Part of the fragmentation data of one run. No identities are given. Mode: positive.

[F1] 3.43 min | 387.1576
(306.1864, 7); (305.1850, 26); (304.1715, 5); (303.1697, 19); (273.1218, 4); (245.1276, 4); (181.1041, 9); (180.1012, 100); (120.0816, 4); (116.0712, 5)

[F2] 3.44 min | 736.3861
(552.3340, 46); (431.1906, 54); (425.2006, 57); (387.1682, 77); (371.1644, 49); (305.1898, 100); (284.1338, 40); (213.1221, 48); (185.0852, 41); (180.1009, 99)

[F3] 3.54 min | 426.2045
(426.2041, 4); (424.1825, 14); (389.2678, 8); (371.2540, 4); (306.1863, 11); (305.1856, 50); (181.1035, 10); (180.1010, 100); (116.0723, 5); (86.0966, 3)

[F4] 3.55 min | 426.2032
(426.1998, 9); (424.2353, 5); (424.1845, 11); (389.2662, 12); (371.2554, 11); (353.2455, 6); (306.1900, 7); (305.1839, 54); (181.1031, 9); (180.1011, 100)

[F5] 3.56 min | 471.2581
(471.2584, 100); (356.2331, 10); (355.2313, 13); (355.1340, 10); (243.1118, 15); (213.1219, 10); (136.0731, 12); (130.0659, 13); (116.0714, 15); (86.0981, 12)

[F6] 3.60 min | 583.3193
(583.3229, 100); (581.3889, 12); (282.1217, 25); (213.0635, 12); (187.1096, 14); (185.0698, 13); (157.0765, 15); (129.1023, 17); (120.0809, 23); (86.0982, 17)

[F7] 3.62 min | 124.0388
(124.0390, 100); (80.0510, 10)

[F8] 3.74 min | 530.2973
(530.2950, 100); (528.3085, 34); (528.2749, 20); (527.2966, 18); (360.1994, 20); (263.1316, 16); (229.1202, 18); (217.1350, 27); (213.1206, 22); (150.0570, 22)

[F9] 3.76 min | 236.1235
(236.1227, 100); (230.0858, 10); (227.1134, 9); (219.0975, 8); (215.0644, 10); (205.0904, 11); (192.0904, 10); (159.1152, 11); (153.0458, 7); (119.0599, 7)

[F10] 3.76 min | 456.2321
(456.2327, 16); (454.2845, 11); (342.2325, 9); (341.1699, 45); (245.1805, 11); (197.1249, 10); (182.1194, 16); (171.1123, 11); (116.0712, 100); (86.0982, 17)

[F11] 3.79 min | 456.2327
(456.2389, 15); (454.2622, 8); (454.2163, 7); (454.1505, 7); (453.2133, 8); (341.1681, 30); (313.1800, 8); (216.1382, 9); (116.0708, 100); (86.0978, 8)

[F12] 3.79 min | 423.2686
(423.2648, 100); (421.2142, 64); (421.1856, 53); (405.2589, 86); (403.2537, 62); (387.2477, 73); (369.2395, 63); (353.2456, 69); (197.1346, 66); (86.0995, 64)

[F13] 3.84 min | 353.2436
(353.2400, 100); (351.2082, 21); (336.2293, 15); (335.2336, 16); (315.1958, 25); (289.1841, 23); (251.1703, 15); (225.1583, 15); (171.1182, 19); (143.0845, 13)

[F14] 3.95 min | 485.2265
(485.2298, 100); (482.2573, 29); (403.2445, 66); (389.2775, 36); (386.2400, 27); (385.2351, 34); (349.1404, 35); (345.1375, 33); (203.0491, 83); (180.1024, 30)

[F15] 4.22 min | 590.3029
(590.2996, 9); (470.2646, 7); (469.2545, 7); (468.2484, 14); (345.1731, 19); (344.1704, 63); (343.1641, 100); (285.1563, 7); (213.1207, 19); (164.0703, 7)

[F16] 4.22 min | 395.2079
(393.2306, 20); (357.2470, 35); (295.2252, 43); (285.2126, 17); (277.2128, 100); (259.2034, 19); (221.1548, 16); (189.1142, 49); (179.1423, 28); (163.1112, 22)

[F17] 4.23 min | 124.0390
(124.0898, 13); (124.0385, 100); (123.9631, 3); (123.0553, 24)

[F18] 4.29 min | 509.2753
(509.2689, 85); (507.3017, 22); (507.2597, 30); (506.3878, 24); (506.2286, 21); (246.1111, 37); (217.0967, 20); (181.1042, 25); (180.0988, 100); (116.0724, 21)

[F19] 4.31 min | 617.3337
(617.3297, 100); (615.3519, 26); (615.3077, 30); (615.2559, 18); (614.3315, 16); (537.3956, 17); (519.3857, 39); (492.2510, 34); (229.1515, 14); (202.0828, 14)

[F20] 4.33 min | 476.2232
(474.3097, 12); (474.2655, 10); (474.2314, 7); (458.2576, 8); (451.1615, 12); (251.1767, 8); (214.1287, 9); (213.1221, 100); (184.1211, 7); (116.0688, 9)

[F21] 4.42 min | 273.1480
(271.1534, 19); (262.1438, 15); (259.1367, 26); (258.1243, 15); (252.1138, 15); (250.1299, 100); (241.1272, 61); (232.1220, 15); (231.1103, 12); (223.1154, 12)

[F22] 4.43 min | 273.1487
(262.1422, 22); (250.1313, 93); (249.1295, 28); (241.1281, 35); (240.1234, 21); (232.1204, 91); (223.1138, 100); (214.1075, 32); (193.0378, 18); (187.0477, 18)

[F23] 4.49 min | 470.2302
(470.2239, 18); (468.2637, 10); (467.3145, 9); (467.2529, 23); (447.2668, 11); (433.3231, 9); (429.2625, 8); (346.1444, 12); (345.1430, 100); (327.1314, 8)

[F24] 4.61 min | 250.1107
(250.1108, 100); (232.1426, 2); (231.1430, 2); (203.1439, 11); (194.0534, 4); (184.0468, 3); (182.0479, 42); (165.0244, 2); (159.1656, 2); (134.0470, 2)

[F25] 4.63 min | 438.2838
(438.2786, 60); (402.2608, 70); (389.2745, 33); (384.2507, 100); (369.2466, 33); (366.2384, 39); (252.1909, 38); (227.1433, 27); (159.1101, 32); (131.0836, 31)

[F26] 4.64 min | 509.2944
(507.2513, 15); (490.3225, 21); (427.2452, 16); (413.2606, 15); (411.2523, 34); (409.2348, 23); (356.2695, 15); (214.1250, 15); (213.1230, 100); (211.1477, 19)

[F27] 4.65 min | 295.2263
(266.1449, 69); (253.1310, 89); (250.1274, 63); (232.1231, 64); (223.1181, 100); (171.0877, 87); (147.1169, 64); (125.0978, 61); (93.0683, 80); (79.0034, 64)

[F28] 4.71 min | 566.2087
(545.2093, 10); (544.1986, 17); (543.1929, 100); (525.1855, 19); (463.2328, 17); (446.2301, 15); (445.2262, 76); (427.2149, 36); (410.2078, 7); (409.1981, 9)

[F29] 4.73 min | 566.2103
(546.2059, 24); (545.2073, 84); (544.1996, 24); (543.1938, 100); (527.1946, 50); (447.2390, 29); (445.2283, 42); (429.2285, 24); (427.2140, 35); (411.2181, 31)

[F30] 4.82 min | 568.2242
(546.2112, 25); (545.2083, 100); (528.2041, 16); (527.1975, 85); (448.2454, 11); (447.2422, 22); (429.2309, 40); (412.2223, 11); (411.2197, 37); (393.2102, 22)

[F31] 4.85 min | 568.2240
(546.2115, 22); (545.2075, 100); (528.2034, 11); (527.1997, 53); (465.2522, 10); (447.2434, 17); (430.2346, 7); (429.2279, 27); (411.2184, 38); (393.2071, 15)

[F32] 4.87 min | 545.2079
(545.2094, 100); (543.3244, 26); (528.2023, 30); (527.1935, 85); (429.2964, 65); (429.2300, 76); (411.2184, 63); (409.1949, 32); (373.2772, 39); (355.2669, 34)

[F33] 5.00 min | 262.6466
(252.1352, 38); (251.1432, 34); (241.1190, 29); (240.1133, 31); (233.1296, 100); (232.1145, 24); (223.1086, 28); (206.1115, 46); (189.0388, 23); (170.0761, 37)

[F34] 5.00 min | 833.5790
(833.5793, 28); (426.2922, 39); (425.2883, 97); (407.2791, 51); (389.2671, 86); (373.2720, 69); (372.2617, 33); (371.2559, 100); (354.2483, 27); (353.2462, 99)

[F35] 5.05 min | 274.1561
(259.1388, 29); (257.1560, 56); (250.1332, 100); (241.1258, 42); (223.1160, 58); (215.0965, 16); (214.1117, 21); (182.0896, 15); (169.1054, 26); (97.0644, 20)

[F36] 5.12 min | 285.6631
(272.1541, 59); (263.1505, 44); (260.1452, 78); (251.1404, 76); (242.1345, 53); (233.1289, 40); (224.1235, 100); (215.1192, 33); (206.1114, 23); (205.1033, 24)

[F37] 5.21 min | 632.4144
(632.4102, 100); (630.3525, 9); (614.4003, 10); (605.9118, 9); (465.2560, 11); (447.2456, 25); (429.2285, 8); (373.2690, 36); (355.2646, 35); (145.1007, 9)

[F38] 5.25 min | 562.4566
(562.4584, 100); (559.3101, 5); (545.4459, 4); (544.4499, 15); (526.4371, 5); (433.3551, 6); (432.3466, 5); (415.3365, 6); (414.3318, 23); (396.3239, 9)

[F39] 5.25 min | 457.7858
(456.2422, 100); (455.2684, 23); (445.2016, 16); (438.2285, 18); (419.2400, 21); (408.2379, 41); (362.2313, 87); (276.1975, 20); (161.1310, 18); (119.0864, 16)

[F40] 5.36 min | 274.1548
(272.1428, 34); (263.1438, 34); (260.1483, 41); (255.1585, 28); (250.1293, 36); (233.8887, 23); (233.1300, 87); (224.1245, 100); (215.1212, 69); (206.1140, 46)

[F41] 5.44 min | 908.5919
(502.3112, 15); (501.3065, 23); (500.3035, 100); (483.2924, 8); (482.2904, 25); (466.2859, 7); (465.2867, 23); (464.2835, 95); (339.2642, 10); (208.0632, 8)

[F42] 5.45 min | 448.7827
(447.2403, 97); (446.7753, 43); (446.2819, 76); (437.7751, 24); (437.2722, 100); (429.2319, 27); (428.2666, 37); (410.2596, 22); (373.2729, 20); (355.2629, 34)

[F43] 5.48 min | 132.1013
(132.1031, 100); (105.0698, 8); (87.1028, 11); (86.0960, 88); (85.0800, 8)

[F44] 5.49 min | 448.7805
(447.2377, 100); (446.2788, 70); (437.7769, 52); (437.2691, 58); (429.2330, 35); (428.7675, 24); (428.2708, 34); (419.2561, 60); (410.2544, 52); (355.2584, 37)

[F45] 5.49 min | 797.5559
(391.2848, 10); (391.2078, 6); (390.2686, 7); (389.2682, 37); (373.2715, 21); (372.2603, 20); (371.2555, 100); (355.2612, 18); (354.2493, 11); (353.2467, 49)

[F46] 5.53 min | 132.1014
(132.0999, 77); (113.9629, 7); (86.0974, 100)

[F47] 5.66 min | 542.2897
(542.2905, 43); (540.3292, 3); (539.3890, 3); (539.3456, 3); (504.3182, 3); (483.2182, 11); (381.0990, 3); (339.1724, 5); (163.1197, 7); (162.1121, 100)

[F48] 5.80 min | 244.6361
(242.1358, 83); (233.1272, 100); (224.1224, 75); (215.1177, 28); (206.1139, 14); (197.0985, 7); (191.1083, 7); (183.0667, 9); (176.0785, 8); (119.0828, 8)

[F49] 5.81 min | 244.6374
(243.1245, 8); (242.1340, 86); (233.1307, 100); (224.1241, 65); (215.0992, 11); (206.1185, 7); (189.0538, 11); (170.0764, 8); (145.1015, 7); (133.9858, 7)

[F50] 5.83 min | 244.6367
(243.1355, 5); (243.0479, 3); (242.1353, 100); (241.1242, 5); (234.1286, 5); (233.1287, 64); (224.1236, 25); (215.1193, 8); (206.1137, 10); (95.0888, 4)

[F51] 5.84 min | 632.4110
(632.4103, 70); (486.3092, 22); (465.2527, 96); (447.2389, 79); (373.2710, 51); (356.2757, 36); (355.2590, 100); (301.1554, 26); (299.1382, 43); (201.0844, 24)

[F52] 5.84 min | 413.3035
(413.2996, 100); (395.2944, 33); (357.2671, 30); (355.2654, 23); (333.2124, 25); (253.1882, 24); (159.1199, 35); (119.0873, 24); (107.0854, 37); (95.0859, 29)

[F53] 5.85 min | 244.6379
(242.1340, 100); (233.1295, 87); (226.1308, 8); (224.1220, 50); (215.1169, 10); (197.0966, 7); (177.0920, 7); (170.0797, 11); (161.1312, 11); (81.0714, 21)

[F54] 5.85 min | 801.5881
(391.2826, 17); (389.2680, 5); (374.2764, 23); (373.2726, 100); (357.2721, 7); (356.2652, 23); (355.2614, 89); (247.1670, 4); (225.1596, 4); (213.1622, 4)

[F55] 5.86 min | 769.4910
(391.2835, 17); (374.2748, 21); (373.2733, 63); (359.1867, 10); (358.2815, 13); (357.2766, 18); (356.2628, 26); (355.2613, 100); (337.2531, 11); (279.2303, 34)

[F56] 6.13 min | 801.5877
(415.2812, 24); (413.2656, 58); (411.2487, 23); (410.2981, 32); (409.2936, 100); (391.2821, 33); (389.2631, 32); (373.2727, 46); (356.2635, 27); (355.2614, 84)

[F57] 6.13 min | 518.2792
(496.2724, 28); (495.2635, 100); (467.2692, 54); (450.2584, 14); (449.2596, 52); (447.2478, 17); (431.2438, 53); (414.2388, 19); (413.2358, 29); (395.2245, 23)

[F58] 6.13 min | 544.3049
(544.3021, 41); (542.3843, 10); (542.3110, 5); (498.4926, 5); (489.3178, 6); (486.2303, 3); (485.2366, 15); (427.2660, 3); (163.1179, 9); (162.1112, 100)

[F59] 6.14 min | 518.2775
(496.2658, 11); (495.2615, 100); (468.2706, 18); (467.2699, 41); (465.2539, 13); (449.2540, 49); (431.2467, 47); (414.2408, 14); (413.2363, 27); (395.2220, 15)

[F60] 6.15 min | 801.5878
(415.2827, 29); (413.2646, 64); (411.2484, 22); (409.2936, 54); (391.2829, 28); (389.2645, 27); (373.2731, 59); (357.2747, 44); (356.2653, 26); (355.2609, 100)

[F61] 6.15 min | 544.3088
(544.3093, 35); (542.3883, 11); (542.2819, 10); (507.3156, 6); (485.2299, 7); (383.2002, 9); (205.1254, 7); (194.1305, 7); (163.1146, 6); (162.1113, 100)

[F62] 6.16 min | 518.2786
(496.2607, 22); (495.2621, 100); (467.2657, 21); (465.2455, 9); (449.2579, 24); (432.2476, 10); (431.2451, 27); (414.2361, 12); (413.2348, 24); (395.2248, 11)

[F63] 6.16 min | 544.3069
(544.3020, 38); (542.3831, 9); (541.3258, 6); (541.2936, 7); (508.3143, 5); (489.3192, 7); (486.2275, 5); (485.2300, 5); (485.2039, 6); (162.1122, 100)

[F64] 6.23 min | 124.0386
(124.0396, 100); (78.0381, 5)

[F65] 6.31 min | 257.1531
(237.1387, 46); (234.1406, 42); (229.0670, 37); (225.2402, 35); (225.1321, 100); (199.0721, 44); (197.0926, 32); (176.0728, 28); (175.1460, 28); (143.0441, 40)

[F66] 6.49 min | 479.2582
(479.2589, 100); (477.3138, 31); (462.3416, 49); (461.2510, 67); (387.2171, 24); (386.2119, 57); (206.1037, 66); (149.0932, 25); (145.0614, 25); (119.0834, 27)

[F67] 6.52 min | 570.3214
(570.3202, 41); (568.3068, 4); (567.2804, 4); (512.2545, 4); (511.2468, 13); (292.1247, 3); (163.1144, 9); (162.1117, 100); (162.0460, 3); (89.0379, 3)

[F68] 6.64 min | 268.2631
(268.2595, 100); (258.1518, 9); (250.2580, 14); (247.1007, 15); (193.0786, 9); (178.0562, 10); (119.0885, 9); (97.9912, 10); (91.0551, 9); (85.1022, 10)

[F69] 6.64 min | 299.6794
(280.2650, 90); (277.1668, 23); (268.1566, 35); (265.1606, 79); (265.1287, 24); (257.1555, 23); (256.1508, 95); (247.1454, 100); (229.1345, 38); (220.1307, 26)

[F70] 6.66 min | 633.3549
(633.3584, 100); (631.4133, 9); (631.3285, 7); (630.3718, 6); (401.3015, 10); (337.2517, 7); (315.1702, 5); (215.1927, 5); (161.1313, 7); (144.0981, 8)

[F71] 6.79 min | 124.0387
(124.0378, 100); (102.9874, 6)

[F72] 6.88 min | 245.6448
(243.1425, 82); (237.1434, 25); (235.1391, 24); (234.1376, 50); (227.8301, 23); (225.1323, 100); (213.8296, 33); (168.0726, 33); (157.0798, 30); (144.0636, 22)

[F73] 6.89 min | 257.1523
(246.1475, 43); (243.1405, 14); (237.1405, 19); (234.1358, 100); (225.1313, 96); (204.1084, 15); (199.0648, 15); (184.0866, 11); (170.0756, 17); (121.0991, 11)

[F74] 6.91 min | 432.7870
(431.2457, 62); (421.7811, 44); (421.2779, 76); (413.2357, 45); (412.7741, 34); (412.2754, 100); (403.2683, 41); (395.2262, 20); (358.2813, 23); (357.2777, 89)

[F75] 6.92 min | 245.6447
(237.1375, 67); (234.1355, 100); (234.1035, 22); (233.1244, 88); (225.1338, 99); (215.8274, 19); (207.1163, 20); (200.0293, 19); (161.0730, 20); (151.0725, 35)

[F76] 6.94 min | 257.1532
(246.1478, 42); (243.1413, 19); (237.1426, 14); (235.1420, 8); (234.1382, 100); (233.1283, 7); (225.1325, 59); (216.1269, 13); (204.1092, 9); (109.1014, 9)

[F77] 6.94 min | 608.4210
(608.4186, 100); (467.2692, 20); (450.2587, 10); (449.2560, 39); (447.2411, 9); (431.2459, 31); (413.2345, 24); (395.2265, 9); (358.2826, 22); (357.2773, 79)

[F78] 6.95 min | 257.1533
(255.1563, 9); (246.1470, 52); (243.1416, 16); (237.1379, 12); (234.1366, 100); (233.1308, 17); (225.1314, 51); (216.1280, 20); (144.0629, 8); (109.1022, 12)

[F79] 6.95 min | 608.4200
(608.4201, 100); (467.2680, 19); (450.2593, 12); (449.2579, 48); (432.2495, 17); (431.2460, 30); (413.2373, 26); (395.2252, 13); (358.2799, 32); (357.2766, 93)

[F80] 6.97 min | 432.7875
(431.2449, 61); (421.7803, 40); (421.2783, 100); (414.2393, 16); (413.2359, 45); (412.7761, 53); (412.2742, 94); (403.2673, 42); (358.2793, 17); (357.2780, 100)

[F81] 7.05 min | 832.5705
(441.2794, 18); (440.2762, 100); (422.2646, 9); (419.3144, 5); (401.3029, 7); (383.2914, 6); (358.2807, 6); (357.2772, 23); (300.2601, 7); (299.2568, 45)

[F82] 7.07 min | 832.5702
(441.2791, 23); (440.2764, 100); (438.1968, 4); (437.1935, 10); (422.2690, 6); (401.3028, 4); (383.2942, 5); (357.2780, 18); (300.2626, 6); (299.2557, 26)

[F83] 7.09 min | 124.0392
(124.0874, 22); (124.0387, 100); (123.0543, 16)

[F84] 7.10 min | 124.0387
(124.0382, 100); (84.9619, 8)

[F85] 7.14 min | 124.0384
(124.0390, 100); (84.9592, 4)

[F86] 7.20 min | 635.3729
(635.3704, 100); (633.4544, 15); (633.3974, 21); (554.3510, 11); (337.2647, 18); (274.1090, 12); (265.1424, 12); (173.1302, 14); (171.1167, 11); (137.1325, 14)

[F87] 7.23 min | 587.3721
(587.3712, 100); (585.3807, 6); (585.3354, 12); (568.4042, 9); (549.3749, 6); (530.3239, 6); (366.2639, 8); (134.0686, 6); (130.0508, 8); (104.9451, 6)

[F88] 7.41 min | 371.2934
(371.2887, 100); (369.2354, 23); (261.1946, 21); (245.1119, 17); (163.1121, 16); (161.1312, 22); (159.1170, 24); (119.0886, 15); (93.0709, 26); (85.0298, 18)

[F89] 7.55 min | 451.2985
(451.2964, 5); (437.2853, 5); (436.2805, 20); (393.2384, 8); (314.2788, 11); (313.2725, 100); (282.2778, 11); (179.0474, 31); (162.0215, 9); (81.0706, 7)

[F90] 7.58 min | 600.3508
(600.3492, 80); (597.4297, 15); (582.3463, 22); (564.3277, 48); (546.3162, 17); (517.3146, 15); (516.3098, 100); (188.0884, 49); (140.0699, 19); (122.0592, 17)

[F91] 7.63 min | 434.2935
(434.2900, 100); (432.1945, 17); (415.2870, 8); (397.3007, 8); (326.2505, 9); (299.2557, 24); (233.1580, 7); (210.0684, 10); (179.0357, 17); (159.1141, 11)

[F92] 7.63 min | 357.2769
(357.2741, 100); (355.2879, 15); (355.2290, 21); (341.2487, 27); (261.1868, 14); (224.0292, 14); (197.1453, 15); (161.1400, 23); (133.1015, 18); (96.0890, 19)

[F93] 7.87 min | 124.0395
(124.0832, 24); (124.0392, 100); (123.0923, 6); (123.0583, 15)

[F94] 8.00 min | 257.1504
(257.1532, 100); (239.1545, 11); (225.1430, 10); (215.1044, 9); (208.1031, 13); (190.9603, 16); (159.0973, 9); (149.0088, 10); (105.0690, 10); (85.1002, 12)

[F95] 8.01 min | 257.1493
(257.1498, 100); (243.0452, 13); (239.0593, 7); (237.1319, 14); (233.1283, 11); (194.0001, 9); (158.1004, 10); (144.1310, 6)

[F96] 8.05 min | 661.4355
(661.4409, 29); (427.7433, 3); (389.1857, 5); (339.2869, 11); (251.1979, 3); (234.9755, 3); (230.1557, 9); (229.1529, 100); (224.1026, 3); (137.1317, 3)

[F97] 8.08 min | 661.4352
(661.4355, 31); (389.1838, 5); (339.2835, 7); (230.1564, 10); (229.1535, 100); (183.1461, 4)

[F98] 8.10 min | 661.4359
(661.4380, 29); (659.4119, 3); (389.1835, 4); (339.2873, 8); (258.0895, 2); (230.1562, 9); (229.1536, 100)

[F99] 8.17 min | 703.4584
(703.4562, 100); (700.5014, 3); (700.4514, 3); (441.2256, 5); (251.1469, 3); (233.0917, 11); (213.1225, 5); (199.1197, 25); (184.0714, 10); (157.0971, 3)

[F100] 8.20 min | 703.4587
(703.4597, 100); (701.4014, 6); (511.4806, 6); (299.2030, 5); (264.1019, 6); (234.0973, 5); (233.0962, 12); (199.1169, 17); (184.0746, 8); (157.0956, 7)

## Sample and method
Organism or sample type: Mus musculus
Acquired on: maXis
Study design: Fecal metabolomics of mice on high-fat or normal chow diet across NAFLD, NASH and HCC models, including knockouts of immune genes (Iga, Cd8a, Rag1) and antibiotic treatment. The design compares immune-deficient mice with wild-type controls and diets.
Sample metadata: method: reverse phase C18, ESI positive, maXis Impact HD; material: feces; treatment: high-fat diet; antibiotics: none; extract: ethanol-water (9:1); health: T1d, NASH driven HCC; strain: C57Bl/6; time: 6 months
Study: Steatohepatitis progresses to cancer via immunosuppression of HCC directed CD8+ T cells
